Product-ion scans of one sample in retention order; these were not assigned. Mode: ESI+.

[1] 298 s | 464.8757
#ProductMz, RA
290.897, 65
294.363, 56
305.838, 50
314.856, 59
338.895, 53
368.875, 80
371.866, 56
374.828, 92
392.832, 73
403.862, 55
428.852, 91
441.859, 58
446.862, 100
462.940, 74

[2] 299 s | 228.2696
#ProductMz, RA
209.951, 1
228.269, 100

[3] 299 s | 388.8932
#ProductMz, RA
262.916, 23
272.891, 21
274.989, 20
295.811, 25
316.855, 20
327.880, 24
332.862, 24
346.229, 20
367.866, 22
368.891, 35
370.880, 47
375.874, 19
386.321, 36
388.893, 100

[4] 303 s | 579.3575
#ProductMz, RA
103.074, 11
117.089, 6
133.085, 8
147.101, 20
155.096, 7
161.116, 11
177.113, 20
217.116, 7
504.443, 8
571.262, 7
576.346, 16
576.840, 9
577.382, 7
579.357, 100

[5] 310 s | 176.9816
#ProductMz, RA
84.962, 11
140.975, 5
157.959, 8
159.965, 19
174.973, 21
176.983, 100

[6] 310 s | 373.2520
#ProductMz, RA
217.028, 18
241.071, 18
243.040, 15
290.996, 16
296.877, 17
307.149, 13
311.890, 26
313.214, 66
320.876, 11
333.179, 17
346.192, 20
350.135, 17
371.052, 12
373.256, 100

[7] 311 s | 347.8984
#ProductMz, RA
249.906, 73
250.868, 72
261.877, 63
273.847, 84
288.907, 58
290.890, 67
301.000, 62
303.867, 57
309.901, 100
311.878, 77
320.879, 56
331.173, 51
336.302, 58
340.883, 53

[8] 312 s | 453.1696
#ProductMz, RA
117.091, 5
139.054, 4
181.108, 3
227.042, 3
241.150, 3
323.852, 3
366.155, 5
366.860, 4
390.282, 4
431.682, 3
434.341, 4
434.881, 4
451.279, 4
453.170, 100

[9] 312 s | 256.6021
#ProductMz, RA
135.082, 33
154.999, 19
169.051, 34
178.055, 32
195.062, 17
220.053, 18
229.073, 17
236.086, 46
236.959, 18
237.115, 24
239.142, 18
245.097, 50
254.100, 100
254.953, 22

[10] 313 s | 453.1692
#ProductMz, RA
89.062, 10
103.075, 11
175.109, 10
175.157, 9
184.947, 11
226.079, 10
292.907, 11
320.152, 11
391.409, 13
405.673, 12
412.107, 10
419.064, 11
419.350, 15
453.170, 100

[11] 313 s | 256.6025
#ProductMz, RA
135.082, 69
140.994, 22
177.103, 49
200.924, 36
218.936, 27
221.035, 24
224.917, 45
236.093, 100
236.950, 73
237.874, 17
239.149, 77
246.090, 36
251.062, 48
254.959, 48

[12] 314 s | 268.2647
#ProductMz, RA
140.040, 11
158.928, 9
212.929, 9
214.911, 9
217.070, 8
228.192, 8
230.929, 11
236.100, 13
248.946, 11
249.043, 9
250.909, 11
250.935, 15
251.102, 9
268.266, 100

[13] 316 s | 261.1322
#ProductMz, RA
193.942, 6
216.910, 4
239.940, 7
240.202, 1
245.969, 2
250.947, 1
252.049, 2
261.133, 100

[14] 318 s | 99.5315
#ProductMz, RA
78.877, 9
79.018, 48
80.997, 11
82.015, 10
88.021, 58
88.045, 15
92.090, 7
96.982, 12
97.004, 6
97.028, 100

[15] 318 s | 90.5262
#ProductMz, RA
79.018, 85
79.520, 5
80.020, 11
82.746, 5
88.023, 100

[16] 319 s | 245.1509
#ProductMz, RA
168.927, 18
185.924, 3
227.201, 13
245.147, 100

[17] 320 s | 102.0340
#ProductMz, RA
79.021, 16
84.962, 100
88.022, 43
90.021, 29
97.029, 14
100.069, 6

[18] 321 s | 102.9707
#ProductMz, RA
79.021, 46
84.958, 26
88.024, 24
97.030, 100
100.035, 26

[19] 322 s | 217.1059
#ProductMz, RA
97.031, 17
98.985, 12
174.092, 25
191.944, 16
192.990, 10
199.980, 10
209.952, 10
217.104, 100

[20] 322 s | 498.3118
#ProductMz, RA
89.060, 18
103.078, 24
107.084, 17
177.114, 18
223.138, 19
254.067, 18
324.835, 19
368.770, 18
400.359, 16
439.821, 15
446.851, 17
472.121, 15
495.939, 17
498.311, 100

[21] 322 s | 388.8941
#ProductMz, RA
233.055, 27
242.874, 33
262.843, 27
274.854, 32
297.835, 27
307.842, 29
310.916, 71
328.933, 33
332.860, 47
335.862, 29
362.377, 37
370.883, 67
379.878, 25
388.893, 100

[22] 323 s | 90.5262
#ProductMz, RA
79.018, 20
79.162, 7
82.537, 17
88.023, 100
88.717, 5
90.526, 19

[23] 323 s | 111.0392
#ProductMz, RA
79.021, 13
88.023, 100
97.029, 34
97.975, 15
99.012, 41

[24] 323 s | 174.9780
#ProductMz, RA
127.950, 12
156.965, 43
157.083, 17
163.961, 24
164.965, 16
174.982, 100

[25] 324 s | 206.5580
#ProductMz, RA
105.035, 100
115.968, 12
160.988, 23
170.962, 15
179.002, 23
188.973, 11
197.014, 35

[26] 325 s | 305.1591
#ProductMz, RA
97.993, 13
160.993, 12
179.022, 21
184.923, 17
230.877, 24
260.115, 22
276.207, 22
276.889, 14
280.078, 12
295.181, 24
295.913, 20
302.752, 13
303.142, 14
305.158, 100

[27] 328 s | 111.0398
#ProductMz, RA
87.003, 20
88.023, 100
97.032, 67
99.020, 4
106.015, 24
109.038, 27

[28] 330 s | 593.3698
#ProductMz, RA
103.077, 9
131.094, 4
131.110, 7
147.112, 5
180.103, 4
247.082, 5
255.129, 4
373.080, 5
483.177, 5
517.763, 5
542.957, 4
565.750, 6
591.393, 11
593.367, 100

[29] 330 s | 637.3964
#ProductMz, RA
89.063, 11
177.112, 9
207.846, 11
215.095, 10
221.138, 9
270.078, 11
321.242, 10
333.839, 11
415.343, 11
615.332, 13
618.836, 11
634.327, 10
634.382, 10
637.397, 100

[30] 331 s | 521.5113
#ProductMz, RA
348.992, 12
360.370, 13
388.756, 15
391.216, 12
412.774, 13
429.909, 13
477.165, 15
493.451, 13
498.488, 56
498.997, 11
507.494, 100
508.005, 32
518.298, 13
519.289, 24

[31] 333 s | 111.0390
#ProductMz, RA
79.018, 6
88.023, 100
100.033, 30
109.036, 33

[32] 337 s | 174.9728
#ProductMz, RA
115.958, 44
156.959, 100

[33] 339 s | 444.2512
#ProductMz, RA
175.107, 20
181.066, 19
196.065, 23
205.073, 19
223.058, 21
242.086, 22
271.922, 17
279.101, 19
280.927, 22
317.127, 16
334.817, 17
361.202, 17
362.304, 18
444.252, 100

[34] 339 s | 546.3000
#ProductMz, RA
194.100, 42
205.081, 35
237.883, 30
283.069, 34
353.878, 42
358.932, 33
402.290, 32
418.961, 34
430.831, 34
465.796, 39
491.438, 47
493.784, 33
507.175, 31
546.294, 100

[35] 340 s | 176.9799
#ProductMz, RA
114.862, 16
116.003, 100
158.002, 64
158.958, 68
159.969, 66
172.967, 83
174.990, 68

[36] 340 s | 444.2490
#ProductMz, RA
151.111, 22
205.074, 31
206.073, 22
233.096, 26
270.119, 22
271.924, 42
287.172, 28
338.845, 29
355.788, 24
361.707, 22
381.131, 26
387.844, 30
427.142, 27
444.252, 100

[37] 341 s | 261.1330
#ProductMz, RA
101.070, 6
119.088, 6
184.933, 6
244.109, 4
247.933, 10
248.938, 4
250.969, 4
254.874, 6
256.926, 7
259.248, 3
261.129, 100

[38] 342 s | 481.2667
#ProductMz, RA
157.124, 62
233.087, 69
242.111, 76
261.077, 68
262.126, 79
279.109, 67
308.903, 68
375.319, 66
434.870, 66
435.891, 70
446.803, 68
446.841, 66
453.020, 100
458.692, 87

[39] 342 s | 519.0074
#ProductMz, RA
184.077, 31
223.051, 18
326.071, 20
342.921, 18
376.942, 16
395.992, 16
432.951, 16
451.489, 22
485.250, 16
498.493, 90
507.275, 17
507.496, 100
507.997, 27
516.505, 23

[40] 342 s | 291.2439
#ProductMz, RA
95.083, 14
141.111, 13
151.098, 12
156.037, 25
175.147, 11
215.885, 14
231.209, 37
233.948, 13
260.910, 13
262.918, 11
268.949, 15
269.923, 15
289.135, 13
291.244, 100

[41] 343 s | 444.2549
#ProductMz, RA
86.095, 15
173.087, 16
202.129, 12
203.071, 13
205.079, 13
248.752, 23
268.315, 13
322.790, 13
325.940, 13
347.132, 13
408.496, 13
414.879, 17
434.336, 14
444.249, 100

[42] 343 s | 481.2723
#ProductMz, RA
89.057, 23
133.087, 24
161.116, 23
177.107, 31
226.138, 25
324.184, 38
362.149, 24
368.880, 24
429.817, 25
446.776, 27
446.862, 40
478.261, 25
479.276, 22
481.271, 100

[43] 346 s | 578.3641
#ProductMz, RA
97.102, 11
117.083, 12
161.116, 12
177.113, 17
180.020, 13
311.193, 12
311.277, 12
391.235, 13
513.221, 13
535.978, 11
575.354, 17
576.181, 12
576.346, 14
578.368, 100

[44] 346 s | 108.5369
#ProductMz, RA
79.018, 72
88.024, 100
88.062, 41
88.083, 47
88.923, 10
89.961, 40
96.012, 55
97.027, 99
100.034, 31
103.056, 7

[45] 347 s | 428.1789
#ProductMz, RA
222.971, 10
270.108, 13
277.011, 14
333.877, 9
351.128, 27
387.151, 18
387.252, 10
405.161, 100
409.153, 19
417.004, 27
418.225, 12
423.172, 81
424.171, 14
428.178, 69

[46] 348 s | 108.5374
#ProductMz, RA
88.023, 97
89.963, 53
90.006, 100
98.867, 19
100.034, 77

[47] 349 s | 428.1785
#ProductMz, RA
222.970, 16
242.902, 17
351.135, 18
369.134, 20
370.143, 18
391.168, 16
405.160, 68
406.167, 19
409.146, 34
417.018, 17
423.174, 100
424.181, 27
425.176, 17
428.177, 90

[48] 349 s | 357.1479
#ProductMz, RA
244.909, 20
251.963, 18
260.908, 23
271.924, 36
275.148, 35
293.163, 28
297.202, 44
299.901, 22
315.196, 20
331.188, 18
331.250, 20
338.867, 26
349.216, 18
357.148, 100

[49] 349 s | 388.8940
#ProductMz, RA
236.976, 36
288.191, 54
300.861, 58
311.940, 65
314.877, 34
326.352, 45
332.872, 40
352.879, 64
366.866, 35
368.880, 100
370.880, 44
378.013, 69
386.905, 37
387.199, 56

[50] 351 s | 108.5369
#ProductMz, RA
82.320, 10
88.021, 42
90.947, 100
99.418, 15

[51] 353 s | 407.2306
#ProductMz, RA
159.049, 10
187.100, 9
242.943, 27
277.005, 18
279.112, 13
294.829, 11
295.330, 9
324.186, 23
359.368, 11
386.882, 10
388.887, 12
390.842, 10
405.163, 67
407.228, 100

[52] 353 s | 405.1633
#ProductMz, RA
196.067, 10
205.084, 12
242.098, 9
254.880, 12
277.002, 10
321.849, 11
337.693, 10
351.129, 16
351.878, 9
368.876, 12
369.144, 9
370.162, 10
387.153, 14
405.162, 100

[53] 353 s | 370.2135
#ProductMz, RA
168.056, 46
215.076, 16
234.110, 12
251.099, 20
279.069, 14
286.884, 14
300.825, 13
325.691, 15
335.395, 14
353.111, 19
353.207, 30
359.245, 14
360.365, 12
370.214, 100

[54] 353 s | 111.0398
#ProductMz, RA
82.028, 15
88.020, 100
91.088, 15
97.027, 86

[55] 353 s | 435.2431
#ProductMz, RA
196.066, 55
205.036, 57
251.074, 57
251.984, 66
307.124, 63
313.845, 59
316.124, 100
370.203, 61
370.879, 55
376.388, 78
403.717, 50
410.390, 53
417.017, 50
433.291, 80

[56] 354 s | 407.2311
#ProductMz, RA
159.049, 14
196.071, 17
196.918, 13
205.915, 16
223.104, 12
242.092, 21
261.911, 13
350.859, 13
369.143, 22
387.156, 76
388.891, 17
389.184, 14
405.163, 100
407.228, 73

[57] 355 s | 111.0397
#ProductMz, RA
79.019, 34
87.007, 40
88.025, 36
90.911, 11
97.029, 100
99.013, 30
100.029, 38

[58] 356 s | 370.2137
#ProductMz, RA
149.083, 14
205.067, 13
211.028, 13
215.108, 13
241.191, 11
279.226, 11
282.351, 10
333.188, 18
336.186, 10
352.836, 12
353.195, 14
358.863, 12
361.381, 10
370.210, 100

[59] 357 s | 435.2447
#ProductMz, RA
233.084, 26
279.082, 12
325.194, 13
352.085, 13
352.205, 31
365.147, 20
373.400, 12
374.178, 13
387.022, 15
389.741, 14
401.119, 12
419.176, 31
421.203, 13
435.246, 100

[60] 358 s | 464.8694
#ProductMz, RA
112.998, 60
133.088, 60
237.951, 53
322.886, 49
336.879, 59
340.884, 57
367.827, 71
368.889, 99
374.807, 74
384.889, 61
423.840, 57
430.868, 100
439.496, 50
446.858, 87

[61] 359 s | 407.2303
#ProductMz, RA
205.080, 29
205.919, 10
232.932, 16
241.940, 10
242.092, 18
254.881, 11
265.183, 10
334.858, 13
370.886, 13
387.150, 14
388.891, 11
395.828, 10
398.226, 13
407.230, 100

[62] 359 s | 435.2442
#ProductMz, RA
159.048, 10
187.057, 13
196.066, 22
233.042, 14
243.053, 12
250.147, 11
303.133, 10
307.128, 16
352.705, 16
361.212, 13
419.167, 13
426.245, 10
427.227, 10
435.243, 100

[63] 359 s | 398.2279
#ProductMz, RA
125.022, 26
205.070, 25
238.980, 24
273.892, 21
279.070, 42
279.107, 29
280.106, 23
296.293, 63
297.304, 22
325.356, 26
352.198, 22
352.332, 24
380.898, 27
398.227, 100

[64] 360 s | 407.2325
#ProductMz, RA
131.035, 11
159.053, 14
205.074, 18
219.053, 16
223.929, 13
279.070, 15
279.108, 13
344.822, 16
352.860, 11
386.201, 14
388.889, 16
392.865, 17
399.232, 15
407.231, 100

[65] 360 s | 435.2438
#ProductMz, RA
134.945, 11
135.101, 12
159.051, 35
233.085, 16
270.106, 11
307.124, 18
322.881, 12
352.702, 12
410.011, 12
418.204, 16
419.184, 36
422.006, 12
427.132, 13
435.245, 100

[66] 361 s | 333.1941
#ProductMz, RA
107.050, 19
131.038, 31
165.059, 17
168.055, 36
205.071, 57
214.078, 100
216.069, 23
261.071, 18
279.074, 23
281.895, 19
287.174, 31
313.293, 18
326.923, 17
333.198, 90

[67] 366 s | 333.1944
#ProductMz, RA
85.103, 5
168.054, 24
177.057, 8
186.077, 4
205.036, 5
205.073, 8
214.079, 24
215.071, 5
286.890, 5
287.688, 7
290.777, 5
316.002, 5
331.213, 10
333.196, 100

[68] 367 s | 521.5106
#ProductMz, RA
214.118, 24
233.068, 26
319.926, 23
399.823, 27
406.852, 24
447.317, 24
451.491, 30
454.725, 24
498.496, 46
507.492, 100
508.000, 76
516.502, 21
519.004, 24
519.838, 22

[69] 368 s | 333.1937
#ProductMz, RA
123.112, 7
168.055, 53
205.037, 10
213.903, 7
214.080, 56
215.076, 8
240.871, 8
262.061, 7
267.177, 13
273.161, 7
299.885, 8
301.191, 8
324.187, 11
333.195, 100

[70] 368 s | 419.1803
#ProductMz, RA
159.113, 4
195.954, 4
234.911, 4
277.003, 5
341.278, 8
352.860, 4
365.141, 5
366.178, 4
383.154, 14
384.163, 4
401.178, 7
410.212, 4
417.260, 4
419.176, 100

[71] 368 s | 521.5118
#ProductMz, RA
267.188, 20
286.967, 21
377.889, 21
404.494, 19
420.661, 22
457.824, 19
480.497, 21
486.484, 24
498.488, 48
498.995, 26
507.498, 100
508.000, 53
508.495, 22
519.331, 27

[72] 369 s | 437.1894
#ProductMz, RA
243.172, 4
269.916, 3
352.840, 3
365.145, 6
383.157, 7
384.165, 3
401.161, 9
417.222, 3
419.110, 3
419.178, 75
420.178, 16
421.173, 6
435.245, 12
437.188, 100

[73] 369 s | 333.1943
#ProductMz, RA
168.052, 14
202.106, 16
214.082, 33
216.890, 9
279.072, 21
280.075, 10
287.165, 21
308.042, 11
324.190, 14
325.071, 9
330.907, 9
331.212, 10
331.294, 9
333.195, 100

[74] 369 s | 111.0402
#ProductMz, RA
88.028, 86
91.029, 58
96.041, 23
97.028, 100
105.011, 88

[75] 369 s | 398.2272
#ProductMz, RA
109.064, 11
151.097, 18
196.068, 19
233.082, 14
244.905, 25
270.109, 13
273.881, 12
285.161, 11
314.837, 14
319.277, 12
378.208, 12
385.024, 21
388.722, 10
398.222, 100

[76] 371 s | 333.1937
#ProductMz, RA
112.124, 7
122.028, 7
149.048, 7
159.048, 6
168.054, 46
177.139, 10
190.066, 10
196.065, 9
205.067, 13
214.078, 67
261.071, 8
263.093, 8
315.228, 7
333.192, 100

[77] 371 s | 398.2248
#ProductMz, RA
168.045, 10
205.037, 9
213.068, 10
233.082, 35
258.919, 11
270.105, 10
315.674, 9
334.657, 10
349.177, 10
352.868, 9
368.880, 16
369.182, 12
383.144, 9
398.223, 100

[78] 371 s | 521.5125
#ProductMz, RA
227.042, 23
342.908, 25
411.942, 28
442.480, 35
456.775, 30
460.420, 24
498.510, 26
499.002, 27
500.507, 31
507.490, 100
508.025, 24
508.497, 27
509.488, 38
519.313, 36

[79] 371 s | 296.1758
#ProductMz, RA
131.038, 21
135.113, 12
148.121, 13
151.113, 15
167.030, 17
173.128, 14
177.059, 100
207.132, 16
223.049, 21
237.063, 15
271.113, 12
276.930, 17
283.064, 13
296.174, 89

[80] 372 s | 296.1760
#ProductMz, RA
159.052, 12
162.135, 13
168.055, 30
177.058, 76
178.065, 20
185.031, 11
201.131, 13
205.035, 12
260.254, 11
276.920, 14
277.217, 14
278.213, 18
279.811, 12
296.176, 100

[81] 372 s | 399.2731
#ProductMz, RA
154.100, 6
160.053, 5
168.051, 5
196.066, 14
217.070, 4
236.864, 4
253.074, 5
270.107, 8
271.117, 8
279.116, 6
355.219, 5
362.377, 4
368.868, 5
399.273, 100

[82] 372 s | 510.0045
#ProductMz, RA
133.094, 16
227.197, 19
250.912, 20
307.094, 16
324.908, 18
404.475, 18
427.015, 17
445.476, 16
489.016, 17
491.973, 17
498.498, 76
503.899, 18
507.495, 100
507.999, 30

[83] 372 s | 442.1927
#ProductMz, RA
202.109, 11
361.712, 13
365.148, 21
381.272, 19
383.154, 36
401.162, 26
417.194, 13
419.174, 100
420.182, 18
423.454, 16
433.274, 12
437.191, 65
438.182, 12
442.195, 73

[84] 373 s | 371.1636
#ProductMz, RA
105.062, 17
159.045, 23
232.147, 17
235.134, 12
277.154, 19
283.263, 100
321.156, 15
323.156, 15
333.133, 12
343.865, 14
351.233, 23
361.035, 16
369.160, 19
371.163, 76

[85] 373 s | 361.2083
#ProductMz, RA
95.089, 60
126.051, 53
131.068, 100
157.036, 59
171.038, 96
218.109, 76
271.923, 71
287.167, 64
290.888, 76
313.170, 58
320.187, 95
323.268, 85
329.888, 83
358.881, 63

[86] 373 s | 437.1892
#ProductMz, RA
224.969, 9
253.912, 6
271.909, 6
310.180, 7
338.713, 7
365.146, 18
379.375, 6
401.165, 35
402.173, 7
405.996, 6
419.183, 85
420.185, 18
435.232, 7
437.186, 100

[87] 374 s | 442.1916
#ProductMz, RA
315.901, 18
363.314, 32
365.148, 26
383.149, 39
401.171, 40
402.171, 30
405.867, 23
408.827, 19
419.178, 100
420.190, 25
423.173, 21
424.172, 23
437.195, 56
442.197, 47

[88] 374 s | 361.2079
#ProductMz, RA
194.894, 25
223.047, 26
242.086, 50
254.149, 25
261.923, 27
272.930, 24
278.339, 31
279.087, 39
304.350, 22
320.175, 23
341.226, 26
344.847, 27
359.216, 25
361.209, 100

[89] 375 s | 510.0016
#ProductMz, RA
117.093, 12
166.093, 12
175.154, 11
224.113, 11
283.162, 10
356.219, 15
429.319, 21
444.233, 14
479.498, 12
480.500, 13
498.488, 78
499.479, 11
507.498, 100
507.995, 40

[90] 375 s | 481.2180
#ProductMz, RA
97.104, 49
219.113, 53
265.144, 52
287.188, 51
305.198, 88
310.903, 65
314.302, 56
324.129, 70
391.086, 57
419.202, 100
419.269, 68
457.176, 65
468.527, 64
479.474, 69

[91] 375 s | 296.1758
#ProductMz, RA
131.006, 18
144.002, 21
177.059, 84
189.048, 18
226.150, 18
254.145, 16
257.139, 37
268.962, 20
272.170, 17
274.055, 19
275.152, 100
276.163, 16
294.168, 26
296.179, 93

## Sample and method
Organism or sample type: Homo sapiens
Acquired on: maXis
Clinical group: healthy
Method: C18 reverse phase, ESI positive, maXis
Extract: ethanol-water 1:1
Material: facial skin swab
Title: Shiseido skin samples
Repository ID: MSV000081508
